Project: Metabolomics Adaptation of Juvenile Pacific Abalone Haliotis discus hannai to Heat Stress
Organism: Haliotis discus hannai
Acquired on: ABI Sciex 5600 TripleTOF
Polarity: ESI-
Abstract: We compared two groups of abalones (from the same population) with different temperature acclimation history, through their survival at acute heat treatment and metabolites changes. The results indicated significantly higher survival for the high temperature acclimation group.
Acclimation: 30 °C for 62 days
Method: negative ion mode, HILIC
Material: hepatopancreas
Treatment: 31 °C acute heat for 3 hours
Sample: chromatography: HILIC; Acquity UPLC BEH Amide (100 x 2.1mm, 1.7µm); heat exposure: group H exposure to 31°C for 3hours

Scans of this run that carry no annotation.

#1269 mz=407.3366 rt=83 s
main peaks (> 20 %): 284.270	243.022	139.037	137.094	124.010	122.978	95.046	61.988	59.015
other peaks (≤ 20 %): 325.180	319.037	318.109	311.156	296.996	291.039	261.127	251.166	247.123	190.025	140.978	121.034	119.973

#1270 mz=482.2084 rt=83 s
main peaks (> 20 %): 464.173	61.985
other peaks (≤ 20 %): 446.205	419.141	410.235	409.313	407.147	400.226	398.138	392.176	384.210	358.969	343.148	326.139	285.053	284.093	256.229	240.997	124.968	122.975	119.974	81.952

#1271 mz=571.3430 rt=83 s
main peaks (> 20 %): 275.196
other peaks (≤ 20 %): 553.222	500.247	489.276	487.248	482.190	474.243	464.152	435.187	407.099	315.178	277.031	253.083	236.996	235.089	159.033	157.047	140.986	122.973	115.036	99.017	59.014

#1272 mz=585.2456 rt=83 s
main peaks (> 20 %): 509.195
other peaks (≤ 20 %): 541.223	481.206

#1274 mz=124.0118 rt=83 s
main peaks (> 20 %): 80.957	79.959
other peaks (≤ 20 %): 61.992

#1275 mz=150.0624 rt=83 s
main peaks (> 20 %): 79.960	41.999
other peaks (≤ 20 %): 122.973	80.954	63.960

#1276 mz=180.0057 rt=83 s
main peaks (> 20 %): 80.963	79.956
other peaks (≤ 20 %): 151.999	124.005	122.030	121.028	108.046	106.980	96.964	94.975	93.971	93.033	76.970	72.007	66.003	61.985	60.044	59.013	57.032	45.994	44.012	41.998

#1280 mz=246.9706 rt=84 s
main peaks (> 20 %): 122.975	94.979	79.956
other peaks (≤ 20 %): 205.009	139.080	124.012	98.954	83.048	80.976	75.009	59.014

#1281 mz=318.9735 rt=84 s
main peaks (> 20 %): 238.999
other peaks (≤ 20 %): 237.002	124.004	122.975	80.915	61.991

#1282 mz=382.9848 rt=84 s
main peaks (> 20 %): 347.253	283.267	239.003	237.002	219.973	203.016	175.999	124.012	122.979	80.963	79.956	59.018
other peaks (≤ 20 %): 235.044	209.126	190.016	171.099	169.089	157.125	151.030	83.036	67.023	61.988

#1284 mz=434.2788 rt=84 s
main peaks (> 20 %): 398.194	371.053	311.035	309.997	288.010	283.103	279.032	276.087	272.058	220.023	196.025	195.095	194.052	178.017	154.017	124.004	122.976	121.981	119.978	80.968	79.961	61.989

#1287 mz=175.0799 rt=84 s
main peaks (> 20 %): 113.037	41.999
other peaks (≤ 20 %): 138.945	116.925	97.962	96.010	87.006	86.025	85.039	84.010	83.030	79.961	76.972	71.014	70.006	69.037	67.018	64.017	61.988	59.017	57.037	44.997

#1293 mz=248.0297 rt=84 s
main peaks (> 20 %): 184.001	80.963	79.957
other peaks (≤ 20 %): 191.017	140.033	127.008	126.906	126.029	124.010	122.978	121.990	119.976	108.025	100.039	98.026	97.040	94.986	91.055	83.016	79.030	71.008	61.989

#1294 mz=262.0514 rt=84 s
main peaks (> 20 %): 121.993	80.966	79.957
other peaks (≤ 20 %): 204.054	136.041	135.045	126.903	126.097	124.005	122.978	113.931	112.998	112.041	110.060	108.044	106.987	96.959	94.982	85.029	61.988	59.017	42.000

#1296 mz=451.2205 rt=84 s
main peaks (> 20 %): 434.165	390.181	282.123
other peaks (≤ 20 %): 433.319	407.207	366.197	225.158	211.112	191.009	163.012	147.030	140.988	127.000	126.004	124.007	122.976	119.979	96.957	83.050	80.968	61.989	59.015

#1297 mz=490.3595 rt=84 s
main peaks (> 20 %): 475.232	451.338	434.173	407.207	390.153	371.159	366.211	366.065	344.958	344.037	337.231	282.128	276.101	255.229	251.102	240.991	219.045	140.991	126.903	124.007	122.978	80.962

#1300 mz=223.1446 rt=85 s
main peaks (> 20 %): 149.013	125.029	124.008	122.976	116.928	100.934	96.961	94.980	81.955	79.960	74.992	59.018	44.998	42.001
other peaks (≤ 20 %): 87.015	84.940	80.970	78.960	77.039	72.996	61.991	57.980

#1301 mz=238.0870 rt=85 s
main peaks (> 20 %): 124.008	79.959
other peaks (≤ 20 %): 177.008	176.005	152.004	151.025	150.025	125.010	111.988	106.981	97.050	80.963

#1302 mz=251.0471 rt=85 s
main peaks (> 20 %): 124.008	122.975	94.979	79.956
other peaks (≤ 20 %): 181.031	177.006	169.043	144.962	124.974	80.966	61.987	59.014

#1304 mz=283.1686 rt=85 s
main peaks (> 20 %): 265.153	239.166	139.109	83.049	79.956	61.989
other peaks (≤ 20 %): 247.138	221.152	220.144	195.182	151.025	103.037	101.022	95.948	91.053	85.028	81.950	80.963	73.026	71.013	68.993	59.018

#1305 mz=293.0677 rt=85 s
main peaks (> 20 %): 236.107	221.154	220.142	122.976
other peaks (≤ 20 %): 283.267	205.120	192.108	191.059	135.033	124.007	101.019	96.960	94.980	87.006	83.053	80.966	79.960	78.920	71.021	61.988	59.016	57.037

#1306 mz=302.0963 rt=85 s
main peaks (> 20 %): 244.061	177.069	80.967	78.918
other peaks (≤ 20 %): 231.993	220.157	194.080	162.046	154.101	150.024	141.066	135.030	124.005	122.973	106.987	99.020	98.023	97.036	79.961	61.991	46.000	41.998

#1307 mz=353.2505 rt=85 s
main peaks (> 20 %): 295.190	277.176	199.134	122.976	96.959
other peaks (≤ 20 %): 279.194	255.227	218.072	206.998	179.999	177.064	171.103	163.112	153.093	133.029	124.966	123.077	94.978	80.961	79.956	61.987	59.017

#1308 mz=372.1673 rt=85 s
main peaks (> 20 %): 353.241	295.190	282.022	277.179	266.106	232.005	203.016	199.138	179.993	153.089	140.991	137.025	126.903	124.982	124.012	122.973	119.975	80.968	79.965	72.996	61.991	59.014

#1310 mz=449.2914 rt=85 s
main peaks (> 20 %): 421.039	375.038	287.002	285.003	256.236	241.028	231.024	223.018	213.018	193.007	191.036	178.997	168.012	165.017	164.013	153.089	135.035	126.905	124.007	122.973	119.970	61.991

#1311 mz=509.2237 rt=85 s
main peaks (> 20 %): 491.193	465.173	449.277	385.040	363.039	361.052	354.145	344.960	337.226	336.983	328.129	321.171	319.212	315.018	310.114	274.085	256.234	159.024	127.004	124.013	122.976	79.960

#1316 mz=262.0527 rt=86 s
main peaks (> 20 %): 122.974	121.992	80.963	79.961	59.012
other peaks (≤ 20 %): 234.045	218.045	204.030	180.021	178.007	176.038	154.089	151.982	149.992	136.044	126.906	124.008	106.977	94.983	61.985	57.035	42.001

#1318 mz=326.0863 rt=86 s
main peaks (> 20 %): 124.004	122.974
other peaks (≤ 20 %): 282.092	184.016	183.014	151.996	148.039	147.008	137.984	136.007	124.971	119.977	112.989	112.017	111.005	100.006	99.012	94.982	93.976	91.025	61.991	42.001

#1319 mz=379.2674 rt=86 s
main peaks (> 20 %): 352.151	319.056	283.266	152.993	122.976	79.957
other peaks (≤ 20 %): 278.108	223.131	205.015	189.056	181.122	179.031	165.022	164.011	163.004	161.022	137.031	124.010	96.959	94.983	78.961	61.986

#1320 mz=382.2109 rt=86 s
main peaks (> 20 %): 320.328	310.002	297.146	250.000	177.019	167.064	165.018	159.053	139.122	129.068	126.005	124.968	124.005	122.981	121.064	119.981	111.023	94.980	91.055	80.968	61.989	59.018

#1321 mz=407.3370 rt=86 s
main peaks (> 20 %): 139.039	95.049	61.988
other peaks (≤ 20 %): 363.132	325.208	315.143	261.002	258.981	243.019	233.150	224.947	204.040	197.973	197.124	167.053	163.072	122.982	118.984	80.961	79.956	73.033	59.021

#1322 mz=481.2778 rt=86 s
main peaks (> 20 %): 437.191	409.245	401.208	371.180	365.216	357.076	356.946	333.184	316.939	312.136	311.164	255.229	243.009	236.987	183.090	152.988	139.044	122.979	119.982	111.019	96.959	79.958

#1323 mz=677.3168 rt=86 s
main peaks (> 20 %): 633.235	614.262	573.157	561.196	556.233	555.256	553.284	551.197	538.053	536.404	533.262	504.108	503.241	501.577	501.216	501.071	499.773	481.267	268.946	136.003	122.978	119.942

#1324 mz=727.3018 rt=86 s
main peaks (> 20 %): 122.973
other peaks (≤ 20 %): 677.251	675.183	667.210	607.201	534.242	533.265	303.152	301.208	275.053	273.934	272.139	268.946	252.100	236.980	232.035	143.157	140.983	118.947	115.041	94.986	79.956

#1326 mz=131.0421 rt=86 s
main peaks (> 20 %): 100.938	99.928	98.942	87.045	76.970	71.053	68.998	59.018	57.040	55.019	51.030	46.999	45.993	42.998	42.001	41.009

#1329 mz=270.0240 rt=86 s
main peaks (> 20 %): 152.993	124.974	123.977	122.971	96.961	95.932	94.980	79.958	59.989	57.033
other peaks (≤ 20 %): 142.038	139.988	121.987	116.019	111.026	83.049	80.968	74.009	70.029	61.988	46.996	41.999

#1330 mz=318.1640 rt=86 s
main peaks (> 20 %): 291.135	122.974	80.964
other peaks (≤ 20 %): 254.957	238.009	237.004	194.013	162.028	133.987	124.969	124.002	108.988	99.006	98.024	96.009	94.984	91.061	79.961	73.040	61.991	59.014	41.997

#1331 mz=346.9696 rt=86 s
main peaks (> 20 %): 124.005
other peaks (≤ 20 %): 291.135	238.964	219.140	126.002	122.979	95.050	79.956	61.990	57.034

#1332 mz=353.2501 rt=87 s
main peaks (> 20 %): 295.184	277.183	199.136	179.997	122.976
other peaks (≤ 20 %): 335.231	279.201	193.124	163.110	124.008	123.082	121.988	111.020	96.960	94.982	83.050	80.966	79.961	69.035	61.986	59.012	43.018

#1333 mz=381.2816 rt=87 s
main peaks (> 20 %): 354.142	353.209	295.192	277.181	223.134	211.139	199.132	195.134	193.124	165.020	163.053	153.129	139.108	136.003	124.007	122.974	110.986	96.963	94.991	80.962	79.956	59.014

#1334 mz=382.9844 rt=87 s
main peaks (> 20 %): 347.260	124.008	122.978	79.956
other peaks (≤ 20 %): 381.219	237.006	219.975	203.022	154.022	152.006	140.986	139.029	123.082	111.016	106.980	94.972	83.013	81.950	80.967	78.921	61.985	59.012

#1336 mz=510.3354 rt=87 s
main peaks (> 20 %): 493.013	492.205	428.194	396.068	391.180	317.219	314.218	289.177	260.027	163.017	124.010	122.976	115.042	98.026	94.979	93.974	83.012	80.966	79.955	61.988	60.016	59.014

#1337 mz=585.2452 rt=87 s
main peaks (> 20 %): 509.198
other peaks (≤ 20 %): 541.219	481.196

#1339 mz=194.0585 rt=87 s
main peaks (> 20 %): 124.008	80.967	79.958
other peaks (≤ 20 %): 128.072	106.980	86.060	42.001

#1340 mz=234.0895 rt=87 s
main peaks (> 20 %): 80.968	79.957
other peaks (≤ 20 %): 184.002	151.999	144.053	136.044	133.998	126.034	125.039	124.005	122.974	121.993	111.028	108.045	106.978	98.024	93.979	86.027	82.950	61.992	59.011	42.001

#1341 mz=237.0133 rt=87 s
main peaks (> 20 %): 176.001	150.022	124.007	79.956
other peaks (≤ 20 %): 111.985	96.046	95.025	87.009	80.966	59.012

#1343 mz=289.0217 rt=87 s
main peaks (> 20 %): 122.976	111.019
other peaks (≤ 20 %): 271.057	181.063	139.059	136.003	133.004	131.036	126.908	124.974	124.011	119.981	106.975	96.961	94.983	87.011	81.954	80.964	79.963	61.986	59.015	42.001

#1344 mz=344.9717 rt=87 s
main peaks (> 20 %): 124.004
other peaks (≤ 20 %): 283.122	176.035	165.130	163.015	140.988	136.003	126.901	122.979	121.051	111.020	80.964	79.955	61.989	41.997

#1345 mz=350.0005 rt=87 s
main peaks (> 20 %): 306.981	239.966	217.116	215.011	200.992	195.030	167.043	164.057	136.003	133.992	126.906	126.004	124.018	122.976	112.025	111.022	94.976	80.969	79.957	78.921	61.986	59.015

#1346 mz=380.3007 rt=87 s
main peaks (> 20 %): 353.164	284.263	124.004	122.976	111.022	79.961
other peaks (≤ 20 %): 320.051	224.132	206.010	205.025	194.017	163.013	152.995	150.972	136.010	119.974	119.023	106.981	96.956	80.969	73.031	61.989

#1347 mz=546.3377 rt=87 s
main peaks (> 20 %): 546.338	502.235	501.234	487.211	486.231	474.205	461.177	446.241	422.048	421.030	380.202	380.059	353.151	308.083	288.088	236.995	218.049	207.949	163.015	122.974	79.960	61.988

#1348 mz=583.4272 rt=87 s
main peaks (> 20 %): 565.215	550.211	547.245	546.226	539.230	538.216	521.213	518.186	511.219	503.256	502.239	501.212	498.194	487.223	475.207	474.215	302.218	236.995	163.013	140.979	122.978	119.947

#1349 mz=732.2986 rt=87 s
main peaks (> 20 %): 714.208	608.223	586.207	583.373	583.145	572.202	510.210	509.178	490.345	481.205	253.007	243.024	239.088	237.008	201.016	191.036	178.026	175.020	163.024	155.978	122.976	103.038

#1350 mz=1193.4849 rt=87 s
main peaks (> 20 %): 732.413	714.234	688.267	687.939	659.212	643.129	610.815	607.191	606.225	605.219	586.200	585.200	512.218	474.248	467.011	381.845	149.097	122.979	122.004	79.960

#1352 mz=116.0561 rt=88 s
main peaks (> 20 %): 116.053	99.925	59.015	44.016
other peaks (≤ 20 %): 45.995	42.003

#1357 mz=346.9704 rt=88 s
main peaks (> 20 %): 124.005
other peaks (≤ 20 %): 346.972	248.977	126.002	122.979	111.013	95.050	80.964	79.961	61.990	59.016

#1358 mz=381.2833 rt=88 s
main peaks (> 20 %): 354.140	349.219	223.134	211.139	195.142	195.011	193.124	179.111	163.017	140.979	139.115	136.005	125.926	124.005	122.976	79.957
other peaks (≤ 20 %): 106.977	81.947	80.958	78.960	69.034	64.966

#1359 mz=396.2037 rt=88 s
main peaks (> 20 %): 332.215	315.200	314.208	311.161	289.177	287.161	272.062	232.024	179.142	163.020	136.008	127.011	124.010	122.974	108.080	79.957	61.988
other peaks (≤ 20 %): 124.960	112.034	110.986	97.029	80.964

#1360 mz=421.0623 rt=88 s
main peaks (> 20 %): 375.032	284.996	275.014	257.010	247.025	241.010	135.032	75.006
other peaks (≤ 20 %): 403.026	393.039	303.010	299.009	287.028	259.028	245.008	231.026	229.014	219.028	217.013	215.034	213.019	177.019

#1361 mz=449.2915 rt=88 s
main peaks (> 20 %): 393.226	369.061	343.002	285.010	281.245	259.012	257.015	256.240	245.010	241.030	223.039	136.008	124.008	122.974	119.974
other peaks (≤ 20 %): 163.024	149.037	134.979	111.017	79.956	75.007	61.989

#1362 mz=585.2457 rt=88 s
main peaks (> 20 %): 509.194
other peaks (≤ 20 %): 541.216	481.202

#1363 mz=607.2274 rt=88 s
main peaks (> 20 %): 509.197
other peaks (≤ 20 %): 585.214	541.219	531.177	481.196

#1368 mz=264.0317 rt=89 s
main peaks (> 20 %): 204.002	166.016	163.020	136.007	128.034	124.007	119.978	111.019	108.011	106.980	98.024	80.967	79.957
other peaks (≤ 20 %): 121.987	112.009	93.974	91.059	82.963	81.952	78.921	61.985	59.010
